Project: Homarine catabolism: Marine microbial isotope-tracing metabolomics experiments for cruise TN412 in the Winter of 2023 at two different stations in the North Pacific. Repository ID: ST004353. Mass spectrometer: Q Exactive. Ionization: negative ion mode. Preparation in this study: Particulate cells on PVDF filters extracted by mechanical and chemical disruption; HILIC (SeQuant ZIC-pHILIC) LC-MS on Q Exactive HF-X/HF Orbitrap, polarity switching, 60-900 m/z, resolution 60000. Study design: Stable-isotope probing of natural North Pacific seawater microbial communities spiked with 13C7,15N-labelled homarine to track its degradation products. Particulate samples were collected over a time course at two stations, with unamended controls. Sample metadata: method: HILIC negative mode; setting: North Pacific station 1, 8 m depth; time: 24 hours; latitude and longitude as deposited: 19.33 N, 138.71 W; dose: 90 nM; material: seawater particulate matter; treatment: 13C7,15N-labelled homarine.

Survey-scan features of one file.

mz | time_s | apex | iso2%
170.047 | 1334 | 7.0e4 | -
151.070 | 1334 | 5.8e4 | -
206.068 | 1334 | 5.4e4 | -
129.045 | 1334 | 5.2e4 | -
194.057 | 1334 | 5.1e4 | -
106.016 | 1334 | 5.0e4 | -
204.077 | 1334 | 4.8e4 | -
61.115 | 1336 | 1.6e5 | -
234.099 | 1337 | 4.6e4 | -
61.008 | 1338 | 4.5e4 | -
61.017 | 1342 | 3.2e5 | -
256.947 | 1342 | 1.2e5 | -
96.019 | 1343 | 5.0e4 | -
173.977 | 1343 | 4.7e4 | -
61.037 | 1344 | 4.7e4 | -
133.040 | 1348 | 1.4e5 | -
180.958 | 1349 | 5.0e4 | -
61.005 | 1349 | 4.6e4 | -
174.974 | 1351 | 4.7e4 | -
151.039 | 1351 | 4.3e4 | -
187.958 | 1353 | 4.3e4 | -
61.002 | 1354 | 1.1e5 | -
256.424 | 1354 | 5.0e4 | -
148.062 | 1355 | 4.4e4 | -
123.055 | 1358 | 3.8e5 | -
130.040 | 1358 | 3.7e5 | -
133.051 | 1358 | 3.3e5 | -
90.009 | 1358 | 3.0e5 | -
159.067 | 1358 | 2.9e5 | -
157.051 | 1358 | 2.9e5 | -
133.040 | 1358 | 1.8e5 | -
189.078 | 1358 | 1.8e5 | -
146.072 | 1358 | 1.5e5 | -
202.073 | 1358 | 1.4e5 | -
179.057 | 1358 | 1.2e5 | -
216.089 | 1358 | 1.1e5 | -
104.024 | 1358 | 9.1e4 | -
151.062 | 1358 | 9.0e4 | -
198.078 | 1358 | 8.5e4 | -
174.078 | 1358 | 7.3e4 | -
190.062 | 1358 | 6.0e4 | -
220.084 | 1358 | 5.3e4 | -
204.089 | 1358 | 5.2e4 | -
93.045 | 1358 | 5.1e4 | -
167.057 | 1358 | 5.0e4 | -
94.040 | 1358 | 4.8e4 | -
218.068 | 1358 | 4.3e4 | -
122.024 | 1358 | 4.3e4 | -
66.009 | 1358 | 4.1e5 | -
121.040 | 1358 | 3.2e5 | -
125.035 | 1358 | 2.5e5 | -
111.019 | 1358 | 2.3e5 | -
67.029 | 1358 | 2.2e5 | -
140.046 | 1358 | 1.8e5 | -
61.115 | 1358 | 1.6e5 | -
187.062 | 1358 | 1.5e5 | -
79.029 | 1358 | 1.3e5 | -
98.035 | 1358 | 1.3e5 | -
84.019 | 1358 | 1.3e5 | -
165.078 | 1358 | 9.5e4 | -
85.040 | 1358 | 6.2e4 | -
200.057 | 1358 | 6.0e4 | -
85.003 | 1358 | 5.8e4 | -
238.949 | 1358 | 5.1e4 | -
146.055 | 1358 | 4.9e4 | -
185.046 | 1358 | 4.5e4 | -
207.088 | 1358 | 4.3e4 | -
169.051 | 1358 | 4.3e4 | -
61.027 | 1359 | 6.2e4 | -
157.011 | 1359 | 4.5e4 | -
310.898 | 1361 | 5.5e4 | -
230.967 | 1361 | 5.1e4 | -
283.638 | 1361 | 4.2e4 | -
107.037 | 1362 | 4.3e4 | -
61.017 | 1367 | 2.9e5 | -
89.013 | 1368 | 2.7e5 | -
96.056 | 1368 | 2.6e5 | -
172.062 | 1368 | 2.3e5 | -
186.078 | 1368 | 2.3e5 | -
173.083 | 1368 | 1.8e5 | -
156.056 | 1368 | 1.3e5 | -
200.094 | 1368 | 1.2e5 | -
164.082 | 1368 | 1.2e5 | -
108.044 | 1368 | 1.0e5 | -
232.084 | 1368 | 1.0e5 | -
117.045 | 1368 | 9.8e4 | -
189.041 | 1368 | 9.8e4 | -
158.072 | 1368 | 9.1e4 | -
185.046 | 1368 | 9.0e4 | -
192.077 | 1368 | 8.2e4 | -
122.071 | 1368 | 8.0e4 | -
83.032 | 1368 | 6.5e4 | -
146.046 | 1368 | 6.5e4 | -
164.065 | 1368 | 6.4e4 | -
192.089 | 1368 | 5.7e4 | -
93.019 | 1368 | 5.6e4 | -
188.094 | 1368 | 5.5e4 | -
188.046 | 1368 | 5.4e4 | -
106.016 | 1368 | 5.3e4 | -
223.083 | 1368 | 4.7e4 | -
